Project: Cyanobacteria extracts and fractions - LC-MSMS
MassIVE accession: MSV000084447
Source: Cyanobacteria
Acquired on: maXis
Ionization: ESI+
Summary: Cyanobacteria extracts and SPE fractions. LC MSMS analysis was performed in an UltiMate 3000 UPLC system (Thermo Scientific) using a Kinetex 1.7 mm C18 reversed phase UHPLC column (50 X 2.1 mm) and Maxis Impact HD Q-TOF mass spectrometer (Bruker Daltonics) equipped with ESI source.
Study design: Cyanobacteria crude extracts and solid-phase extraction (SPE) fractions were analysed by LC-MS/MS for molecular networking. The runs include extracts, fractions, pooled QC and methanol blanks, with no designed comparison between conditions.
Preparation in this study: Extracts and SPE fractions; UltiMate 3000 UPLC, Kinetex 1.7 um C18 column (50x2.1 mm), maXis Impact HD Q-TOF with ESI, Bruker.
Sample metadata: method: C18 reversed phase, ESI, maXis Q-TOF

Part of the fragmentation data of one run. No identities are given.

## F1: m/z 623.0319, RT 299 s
(269.9242) 4, (289.9308) 4, (331.9440) 8, (351.9512) 6, (393.9642) 16, (413.9708) 11, (415.9660) 10, (455.9832) 13, (457.9774) 4, (475.9897) 15, (477.9850) 28, (540.0043) 76, (541.0084) 9, (558.0156) 25, (623.0311) 100

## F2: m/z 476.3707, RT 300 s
(180.0415) 3, (232.0339) 2, (297.1660) 6, (306.1699) 4, (326.7028) 3, (417.2946) 12, (417.7958) 7, (418.2960) 3, (420.3019) 100, (421.3051) 15, (446.8313) 7, (447.3347) 3

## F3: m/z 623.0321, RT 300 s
(289.9301) 6, (331.9431) 9, (351.9517) 7, (353.9447) 4, (393.9637) 14, (413.9722) 11, (415.9659) 10, (455.9840) 15, (457.9798) 4, (475.9903) 17, (477.9846) 32, (540.0038) 82, (541.0074) 9, (558.0162) 27, (559.0165) 4, (623.0319) 100

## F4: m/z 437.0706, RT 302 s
(91.0254) 17, (95.0217) 19, (103.0264) 16, (109.0384) 24, (121.0399) 20, (123.0552) 20, (129.0437) 16, (133.0397) 23, (143.0616) 21, (148.0646) 32, (165.0688) 25, (183.0829) 15, (273.1354) 16, (295.1180) 100, (375.0521) 27, (377.0461) 31, (435.0700) 81, (437.0717) 54

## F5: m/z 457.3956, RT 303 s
(70.0333) 4, (71.0177) 3, (97.0737) 2, (112.0492) 6, (114.0284) 2, (116.0447) 48, (117.0475) 4, (158.0598) 25, (175.1240) 2, (282.2654) 2, (334.3001) 2, (336.3158) 3, (354.3287) 2, (380.3081) 25, (381.3109) 7, (398.3191) 36, (399.3228) 12, (457.3951) 100

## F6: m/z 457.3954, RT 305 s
(70.0336) 6, (73.9928) 3, (88.0463) 3, (112.0492) 5, (116.0445) 40, (117.0473) 2, (129.0777) 7, (158.0597) 26, (159.0630) 2, (217.1389) 2, (334.3000) 2, (354.3268) 2, (380.3087) 20, (381.3128) 5, (398.3191) 36, (399.3221) 11, (455.3806) 3, (457.3952) 100

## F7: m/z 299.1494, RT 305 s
(95.0572) 12, (96.0530) 13, (105.0417) 14, (107.0584) 39, (119.0598) 20, (123.0563) 32, (131.0609) 15, (137.0730) 17, (143.0632) 16, (147.0574) 42, (147.0951) 13, (157.0784) 24, (171.0978) 12, (186.2025) 27, (199.1299) 19, (217.1409) 61, (297.0757) 13, (299.1507) 100

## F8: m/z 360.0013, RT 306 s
(129.0454) 6, (149.1105) 6, (157.0789) 9, (173.0750) 6, (173.1126) 5, (177.1042) 7, (214.9003) 6, (217.1461) 6, (253.1797) 7, (297.1189) 7, (299.1507) 100, (300.1523) 18, (301.2089) 11, (333.1260) 13, (357.1941) 39, (357.2523) 27, (358.1968) 29, (358.2578) 10

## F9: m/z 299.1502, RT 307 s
(93.0415) 21, (95.0555) 27, (105.0434) 22, (107.0586) 76, (109.0749) 40, (121.0400) 45, (123.0554) 64, (131.0611) 27, (135.0567) 22, (137.0730) 26, (143.0620) 29, (147.0575) 74, (157.0797) 38, (161.0755) 24, (175.0918) 23, (199.1299) 27, (217.1425) 100, (299.1502) 66

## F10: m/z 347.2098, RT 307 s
(81.0398) 4, (95.0583) 5, (117.0442) 5, (118.0504) 3, (119.0605) 7, (133.0800) 7, (145.0778) 6, (155.0650) 4, (174.9742) 3, (176.9275) 3, (189.0312) 3, (193.0688) 4, (251.1094) 7, (269.2114) 4, (303.1465) 8, (305.1600) 13, (345.1957) 13, (347.2102) 100

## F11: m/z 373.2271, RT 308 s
(91.0272) 5, (93.0425) 5, (121.0397) 7, (161.9864) 4, (183.1018) 4, (196.8826) 6, (243.0393) 7, (257.1009) 4, (294.9266) 4, (304.2165) 6, (313.9325) 7, (329.1583) 5, (331.1789) 26, (332.1814) 5, (333.1587) 18, (371.2111) 15, (371.2653) 9, (373.2277) 100

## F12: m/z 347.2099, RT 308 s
(91.0264) 5, (93.0417) 5, (95.0572) 10, (96.0533) 7, (105.0424) 5, (107.0589) 7, (119.0592) 6, (131.0603) 10, (133.0752) 5, (134.0775) 4, (141.0481) 4, (173.0762) 4, (173.1116) 5, (181.0794) 4, (235.1177) 4, (305.1609) 16, (345.1959) 4, (347.2097) 100

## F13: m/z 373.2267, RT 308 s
(79.0232) 4, (100.9444) 7, (136.0373) 4, (145.0779) 5, (173.1116) 6, (229.9015) 4, (243.9198) 5, (267.0986) 4, (287.9385) 4, (297.9755) 5, (306.2300) 7, (313.9325) 8, (331.1748) 22, (332.1858) 8, (333.1583) 19, (371.2200) 9, (371.2654) 17, (373.2261) 100

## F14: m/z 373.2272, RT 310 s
(79.0256) 6, (105.0438) 6, (131.0601) 4, (135.0580) 6, (136.0399) 4, (145.0447) 4, (157.0789) 4, (161.0730) 4, (173.0751) 3, (213.0268) 4, (247.9102) 3, (306.2313) 49, (307.2396) 6, (331.1793) 20, (371.1553) 13, (371.2094) 8, (371.2684) 33, (373.2250) 100

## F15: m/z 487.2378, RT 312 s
(91.0256) 3, (134.0720) 9, (244.1161) 52, (245.1198) 9, (327.1577) 33, (328.1605) 7, (387.1813) 100, (388.1843) 24, (389.1883) 3, (419.1699) 2, (484.4169) 3, (487.2345) 3

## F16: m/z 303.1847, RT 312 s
(93.0427) 9, (107.0583) 10, (117.0423) 7, (119.0597) 10, (131.0610) 9, (133.0782) 9, (135.0913) 7, (139.0523) 10, (143.0627) 8, (145.0790) 7, (147.0948) 8, (154.0775) 6, (157.0791) 7, (159.0966) 6, (167.0486) 26, (171.0979) 5, (182.0739) 100, (183.0786) 8

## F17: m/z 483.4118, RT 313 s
(70.0333) 4, (104.0797) 6, (112.0494) 4, (116.0446) 31, (117.0478) 2, (124.9749) 2, (158.0593) 18, (159.0625) 2, (175.1263) 2, (184.0545) 5, (244.1157) 3, (387.1822) 3, (406.3250) 17, (407.3284) 4, (424.3359) 32, (425.3397) 9, (426.3436) 1, (483.4113) 100

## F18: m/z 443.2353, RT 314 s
(105.0427) 2, (107.0581) 4, (119.0601) 3, (121.0762) 3, (132.0402) 5, (135.0562) 2, (157.0787) 4, (159.0955) 3, (177.1067) 3, (197.1142) 4, (323.1877) 79, (324.1888) 21, (381.1909) 4, (383.2119) 100, (384.2150) 23, (385.2184) 9, (441.2623) 5, (443.2346) 23

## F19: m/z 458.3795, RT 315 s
(161.0744) 7, (177.0711) 4, (188.0881) 2, (189.0719) 12, (206.0994) 3, (398.2595) 86, (399.2622) 27, (400.2647) 4, (415.1766) 2, (433.1877) 3, (458.3792) 100

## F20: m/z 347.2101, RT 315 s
(91.0260) 16, (107.0572) 15, (116.0273) 14, (119.0603) 17, (131.0608) 17, (145.0794) 24, (148.0915) 16, (149.0729) 18, (157.0791) 16, (159.0949) 18, (167.9758) 14, (176.9815) 43, (198.9972) 43, (239.0236) 26, (305.1562) 22, (307.1403) 16, (345.1945) 22, (347.2081) 100

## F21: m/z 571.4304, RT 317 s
(97.0724) 2, (116.0444) 12, (135.0955) 2, (265.2405) 3, (327.1309) 2, (334.3056) 2, (336.3126) 2, (379.1991) 2, (380.3085) 66, (381.3119) 17, (382.3146) 3, (398.3225) 2, (439.3831) 19, (440.3867) 3, (445.2968) 2, (493.1507) 2, (569.2915) 3, (571.4299) 100

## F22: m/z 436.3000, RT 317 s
(105.0426) 2, (121.0758) 2, (131.0609) 5, (137.9979) 2, (148.0895) 74, (149.0735) 35, (150.0754) 4, (156.0108) 6, (157.0782) 2, (166.1015) 100, (167.1048) 10, (326.2375) 4, (344.2496) 6, (379.1535) 5, (397.1652) 4, (415.1796) 3, (433.1857) 17, (434.1943) 5

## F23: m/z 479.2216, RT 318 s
(116.0449) 32, (158.0592) 24, (379.1529) 17, (395.2048) 13, (397.1644) 21, (406.3256) 17, (411.1209) 11, (415.1721) 23, (424.3349) 36, (431.1509) 10, (433.1867) 100, (434.1912) 20, (440.1215) 22, (442.1201) 19, (449.1608) 32, (451.1983) 69, (452.2041) 12, (474.2182) 15

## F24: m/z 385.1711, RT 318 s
(91.0256) 12, (105.0433) 6, (107.0596) 3, (123.0587) 2, (127.0060) 4, (133.0750) 5, (145.0793) 3, (155.0647) 3, (159.0937) 3, (183.0961) 3, (185.0087) 3, (342.2065) 3, (347.2087) 5, (359.2170) 4, (360.2201) 3, (361.2213) 2, (383.2706) 20, (385.1711) 100

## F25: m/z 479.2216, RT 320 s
(116.0453) 24, (379.1549) 17, (395.2063) 12, (397.1636) 18, (415.1750) 31, (424.3371) 23, (431.1501) 10, (433.1875) 100, (434.1931) 18, (440.1191) 22, (441.1223) 12, (442.1215) 14, (449.1605) 35, (450.1650) 10, (451.1991) 72, (452.2028) 16, (472.1736) 10, (474.2123) 15

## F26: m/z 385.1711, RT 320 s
(79.0229) 2, (91.0248) 5, (93.0406) 2, (105.0422) 5, (106.0224) 3, (107.0586) 3, (119.0598) 2, (129.0450) 2, (135.0552) 2, (145.0764) 3, (157.0793) 3, (159.0927) 3, (170.9915) 2, (173.1160) 2, (197.0645) 3, (342.2074) 2, (383.2682) 15, (385.1718) 100

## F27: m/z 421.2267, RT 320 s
(107.0588) 18, (143.0380) 4, (146.9598) 39, (171.0360) 13, (173.0091) 5, (188.0339) 100, (202.0815) 6, (203.0261) 8, (207.0160) 12, (221.0391) 32, (276.9927) 6, (321.1331) 67, (322.1366) 8, (379.1531) 10, (380.1582) 3, (397.1666) 8, (415.1767) 13, (421.2265) 96

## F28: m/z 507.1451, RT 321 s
(121.0757) 14, (175.0908) 36, (233.2113) 14, (251.2219) 18, (379.1550) 28, (397.1632) 26, (415.1754) 32, (416.1804) 13, (417.1711) 14, (433.1873) 100, (434.1898) 24, (435.1874) 50, (436.1877) 12, (437.1801) 17, (451.1995) 59, (452.2020) 26, (453.1987) 37, (504.3663) 17

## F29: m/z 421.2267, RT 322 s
(88.9864) 5, (107.0583) 18, (143.0391) 7, (146.9589) 9, (171.0372) 10, (173.0113) 5, (186.0169) 4, (188.0338) 100, (202.0818) 3, (207.0145) 9, (221.0380) 9, (276.9919) 4, (321.1325) 15, (379.1524) 7, (380.1581) 3, (397.1653) 6, (415.1764) 13, (421.2269) 18

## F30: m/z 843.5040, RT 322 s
(411.1230) 1, (417.2578) 1, (418.2650) 1, (419.2717) 1, (421.2289) 5, (422.2287) 1, (433.1901) 1, (515.3175) 3, (516.3179) 1, (569.3309) 13, (570.3327) 5, (571.3324) 1, (712.4050) 3, (713.4077) 1, (730.4186) 17, (731.4229) 7, (732.4275) 2, (843.5042) 100

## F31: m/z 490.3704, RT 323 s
(85.0717) 2, (86.0673) 2, (95.0574) 3, (104.0797) 74, (105.0826) 5, (109.0750) 2, (132.0778) 22, (133.0805) 2, (239.2217) 9, (257.2338) 2, (313.2632) 19, (314.2657) 3, (490.3700) 100

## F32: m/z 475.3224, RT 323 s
(84.9989) 18, (95.0570) 18, (97.0002) 28, (99.0165) 11, (103.0123) 13, (109.0742) 15, (127.0142) 18, (145.0264) 10, (236.1344) 91, (239.2221) 26, (257.2349) 13, (313.2632) 100, (314.2662) 23, (442.3847) 22, (472.3290) 39, (472.4130) 11, (473.3384) 23, (475.3245) 11

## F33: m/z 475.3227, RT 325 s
(109.0745) 14, (130.0619) 52, (144.0799) 15, (172.0755) 14, (236.1347) 66, (313.2627) 20, (395.3261) 16, (413.3386) 48, (415.1759) 14, (433.1892) 30, (442.3841) 100, (443.3883) 30, (449.1617) 19, (451.1995) 19, (472.3267) 16, (472.4149) 85, (473.3397) 76, (473.4157) 33

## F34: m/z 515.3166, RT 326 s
(104.0797) 2, (148.9900) 1, (397.1659) 1, (411.1214) 1, (415.1810) 1, (423.2660) 3, (424.2751) 1, (433.1847) 2, (449.1597) 2, (451.1945) 1, (471.2036) 2, (472.1797) 1, (489.2184) 2, (490.2192) 1, (512.2355) 1, (513.2283) 2, (513.3558) 2, (515.3161) 100

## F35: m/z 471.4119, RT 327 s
(71.0175) 4, (103.0119) 4, (112.0500) 7, (128.0464) 8, (130.0622) 47, (131.0642) 5, (172.0770) 27, (173.0772) 4, (236.1327) 17, (381.2917) 6, (394.3240) 14, (412.3358) 54, (413.3437) 13, (415.1794) 4, (433.1873) 7, (442.3879) 7, (452.3074) 16, (471.4119) 100

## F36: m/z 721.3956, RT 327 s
(271.1376) 1, (287.1318) 1, (315.1653) 1, (375.1892) 1, (385.1704) 20, (386.1751) 3, (387.1686) 1, (403.1798) 1, (415.1751) 1, (433.1813) 1, (451.1957) 1, (617.4900) 1, (718.3796) 1, (719.3981) 1, (719.4561) 1, (719.5243) 1, (721.3947) 100

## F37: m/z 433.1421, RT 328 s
(88.9862) 2, (104.9828) 2, (123.0554) 14, (127.0061) 8, (151.0533) 5, (154.0464) 3, (159.0358) 6, (180.0646) 14, (187.0329) 17, (189.0304) 4, (211.1090) 100, (212.1119) 12, (213.1068) 3, (223.0124) 21, (224.0160) 2, (225.0095) 12, (365.1368) 6, (367.1333) 2

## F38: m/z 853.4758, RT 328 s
(853.4764) 100

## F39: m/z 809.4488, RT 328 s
(380.3065) 1, (806.6010) 1, (807.6143) 2, (809.4490) 100

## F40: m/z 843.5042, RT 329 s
(133.0610) 3, (255.1541) 7, (368.2467) 3, (385.1755) 4, (415.1718) 2, (433.1824) 2, (451.2169) 3, (451.7187) 2, (461.3679) 2, (569.3318) 15, (570.3401) 5, (730.4185) 16, (731.4218) 6, (755.3958) 2, (840.6042) 3, (841.5354) 6, (841.6115) 7, (843.5037) 100

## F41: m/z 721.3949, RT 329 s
(385.1715) 1, (721.3950) 100

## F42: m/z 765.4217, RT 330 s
(298.1694) 2, (411.2578) 1, (412.2582) 1, (763.5360) 3, (765.4217) 100

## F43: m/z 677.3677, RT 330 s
(677.3678) 100

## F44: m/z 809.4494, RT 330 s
(116.0452) 2, (142.0643) 4, (184.0544) 3, (380.3064) 5, (400.2815) 4, (401.2799) 2, (402.2923) 2, (457.3980) 6, (458.4022) 3, (548.2748) 3, (738.5150) 3, (805.5936) 4, (806.4337) 2, (806.5494) 5, (806.6029) 6, (807.5055) 4, (807.6110) 19, (809.4487) 100

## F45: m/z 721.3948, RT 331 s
(199.0811) 1, (385.1714) 4, (386.1816) 1, (401.1999) 1, (401.6999) 1, (439.3803) 1, (539.2844) 1, (545.3019) 1, (718.4697) 1, (719.3652) 1, (719.4234) 1, (719.5334) 1, (721.3940) 100

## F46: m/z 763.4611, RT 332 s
(134.0724) 38, (135.0759) 4, (270.1721) 12, (271.1753) 3, (298.1685) 100, (299.1718) 21, (300.1736) 3, (338.2339) 4, (411.2577) 87, (412.2607) 27, (413.2643) 4, (635.4166) 6, (636.4190) 3

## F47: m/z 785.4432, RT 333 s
(264.1836) 1, (401.1986) 1, (488.2627) 2, (489.2656) 1, (781.5319) 6, (782.5355) 11, (783.5383) 4, (785.4431) 100

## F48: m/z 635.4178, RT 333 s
(134.0722) 51, (135.0759) 4, (270.1720) 14, (271.1760) 4, (298.1686) 100, (299.1720) 22, (411.2568) 77, (412.2610) 19, (413.2654) 4, (508.3133) 3, (633.3391) 68

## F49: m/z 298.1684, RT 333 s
(95.0571) 5, (119.0482) 5, (134.0725) 100, (135.0770) 8, (207.0150) 6, (225.0262) 14, (226.0249) 4, (248.9712) 6, (250.9682) 4, (265.0049) 19, (266.0044) 5, (266.9855) 38, (267.9842) 8, (281.0383) 26, (282.0379) 8, (283.0179) 34, (284.0184) 12, (285.0126) 5

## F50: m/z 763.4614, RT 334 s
(134.0726) 36, (135.0753) 4, (270.1714) 13, (271.1755) 3, (298.1685) 100, (299.1714) 21, (300.1752) 3, (338.2330) 3, (411.2576) 82, (412.2604) 24, (413.2621) 4, (635.4154) 5, (636.4219) 3, (693.4791) 2

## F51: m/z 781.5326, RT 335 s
(779.5190) 4, (781.5316) 100

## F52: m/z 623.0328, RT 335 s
(289.9314) 4, (331.9444) 9, (351.9510) 6, (353.9472) 5, (393.9635) 17, (413.9699) 11, (415.9658) 11, (455.9831) 14, (457.9788) 4, (475.9898) 17, (477.9859) 28, (540.0042) 79, (541.0066) 9, (558.0159) 25, (623.0320) 100

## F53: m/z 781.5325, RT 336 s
(779.5186) 4, (781.5320) 100

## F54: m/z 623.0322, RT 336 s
(289.9318) 5, (331.9449) 8, (351.9512) 6, (393.9629) 14, (413.9704) 10, (415.9656) 12, (455.9829) 16, (457.9777) 4, (475.9906) 17, (477.9848) 32, (540.0039) 78, (541.0072) 8, (558.0148) 25, (623.0319) 100

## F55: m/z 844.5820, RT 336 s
(142.0635) 1, (196.1141) 1, (255.1560) 3, (368.2464) 3, (369.2458) 1, (481.3339) 3, (482.3361) 1, (594.4226) 3, (595.4290) 1, (686.4841) 2, (687.4883) 1, (758.5074) 5, (759.5153) 3, (760.5170) 1, (772.5609) 1, (841.5354) 1, (842.5257) 1, (844.5820) 100

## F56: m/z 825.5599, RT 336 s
(111.0539) 5, (182.1345) 4, (184.1134) 16, (238.1652) 22, (256.1772) 11, (383.2852) 4, (440.3070) 17, (441.3038) 7, (497.3243) 4, (567.4103) 22, (568.4064) 14, (569.4044) 5, (585.4221) 6, (694.5154) 9, (695.5128) 6, (822.6008) 45, (823.6036) 32, (825.5589) 100

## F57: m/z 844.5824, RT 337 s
(196.1140) 1, (255.1553) 3, (256.1605) 1, (368.2480) 4, (481.3358) 3, (482.3371) 1, (594.4205) 3, (595.4263) 1, (686.4875) 2, (687.4928) 1, (758.5075) 6, (759.5107) 2, (760.5157) 1, (773.5575) 1, (781.5299) 1, (841.5633) 1, (842.5302) 2, (844.5827) 100

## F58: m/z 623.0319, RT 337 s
(289.9317) 5, (331.9438) 8, (351.9514) 6, (393.9641) 17, (395.9591) 4, (413.9706) 10, (415.9668) 10, (455.9830) 15, (457.9798) 5, (475.9893) 16, (477.9843) 31, (540.0038) 76, (541.0093) 9, (558.0145) 25, (623.0325) 100

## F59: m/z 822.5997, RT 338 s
(111.0524) 8, (184.1143) 28, (238.1647) 48, (256.1749) 17, (313.2003) 11, (324.2803) 14, (383.2842) 9, (440.3063) 38, (441.2965) 17, (496.3327) 10, (497.3304) 10, (567.4119) 45, (568.4058) 24, (694.5096) 16, (695.5116) 10, (819.5767) 10, (820.5028) 10, (822.5972) 100

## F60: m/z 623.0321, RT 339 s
(289.9306) 8, (290.9152) 5, (291.9253) 4, (331.9438) 9, (351.9514) 6, (353.9462) 5, (393.9642) 18, (395.9597) 4, (413.9706) 13, (415.9651) 13, (455.9828) 18, (457.9781) 6, (475.9886) 21, (477.9847) 35, (540.0042) 93, (541.0060) 11, (558.0139) 29, (623.0319) 100

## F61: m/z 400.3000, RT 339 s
(136.0381) 46, (137.0422) 3, (148.0399) 1, (194.9195) 1, (204.0711) 1, (400.3002) 100

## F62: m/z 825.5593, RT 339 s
(111.0534) 2, (116.0451) 2, (128.0843) 2, (168.0832) 2, (184.1131) 4, (238.1654) 6, (256.1752) 3, (314.1880) 2, (380.3056) 2, (383.2845) 3, (402.2933) 3, (441.2855) 3, (567.4100) 6, (694.5066) 3, (695.5187) 3, (822.6030) 11, (823.6044) 10, (825.5594) 100

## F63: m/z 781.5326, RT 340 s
(150.0709) 4, (168.0815) 4, (186.0938) 2, (187.1030) 3, (215.1011) 2, (219.1562) 2, (251.1205) 2, (268.1159) 2, (324.8872) 2, (424.3600) 2, (619.3340) 2, (675.5594) 2, (778.4841) 2, (778.8775) 2, (779.4459) 2, (779.5213) 4, (779.9869) 2, (781.5292) 100

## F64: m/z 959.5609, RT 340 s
(145.0808) 3, (168.0801) 3, (226.9315) 3, (313.2646) 3, (337.2321) 5, (339.1828) 5, (341.1955) 3, (357.1885) 3, (644.0168) 8, (659.3655) 5, (660.3597) 3, (741.3251) 3, (955.6553) 4, (956.6954) 3, (957.3864) 4, (957.5419) 8, (957.6405) 39, (959.5635) 100

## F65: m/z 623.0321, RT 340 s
(287.9348) 4, (289.9313) 5, (290.9134) 4, (331.9435) 10, (351.9493) 6, (393.9634) 17, (413.9713) 12, (415.9660) 12, (455.9822) 15, (457.9802) 6, (475.9897) 21, (477.9857) 33, (478.9830) 4, (540.0040) 87, (541.0070) 11, (558.0146) 29, (559.0177) 4, (623.0323) 100

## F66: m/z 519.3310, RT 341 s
(85.0721) 1, (89.0304) 2, (102.0427) 1, (124.0540) 1, (133.0625) 1, (177.0955) 1, (251.0611) 1, (289.1519) 1, (428.3404) 1, (474.2159) 1, (516.3238) 3, (516.8218) 2, (517.3203) 2, (519.3298) 100

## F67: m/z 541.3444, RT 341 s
(124.0549) 1, (133.0622) 3, (166.0683) 1, (177.0919) 2, (200.9311) 1, (538.3303) 3, (538.8350) 1, (539.3390) 1, (541.3433) 100

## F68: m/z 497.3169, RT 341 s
(89.0310) 2, (124.0552) 1, (133.0610) 2, (158.9433) 1, (166.0736) 1, (177.0942) 1, (318.1459) 1, (331.1624) 1, (365.1981) 1, (494.3083) 3, (494.8087) 5, (495.3219) 1, (497.3166) 100

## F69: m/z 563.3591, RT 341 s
(133.0620) 2, (177.0904) 1, (497.3175) 1, (560.1348) 1, (560.3508) 3, (560.8479) 1, (561.3599) 2, (561.4055) 1, (563.3573) 100

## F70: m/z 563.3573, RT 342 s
(89.0303) 1, (133.0611) 2, (177.0947) 1, (560.3459) 3, (560.8483) 1, (561.3569) 1, (563.3569) 100

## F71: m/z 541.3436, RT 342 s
(89.0309) 1, (133.0630) 2, (155.0757) 1, (177.0929) 1, (221.1207) 1, (515.9797) 1, (538.3384) 2, (538.8380) 2, (539.3380) 1, (541.3431) 100

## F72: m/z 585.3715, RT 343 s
(89.0311) 1, (133.0622) 2, (177.0920) 1, (519.3298) 1, (582.3622) 2, (582.8618) 1, (583.3666) 1, (585.3705) 100

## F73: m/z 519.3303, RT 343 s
(89.0310) 2, (133.0624) 3, (166.0689) 1, (177.0938) 1, (515.9775) 1, (516.3187) 3, (516.8231) 2, (517.3259) 1, (519.3298) 100

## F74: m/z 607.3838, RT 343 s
(89.0321) 1, (124.0552) 1, (133.0618) 2, (177.0923) 1, (541.3377) 1, (549.3276) 1, (604.3800) 1, (604.8735) 2, (605.3708) 1, (607.3846) 100
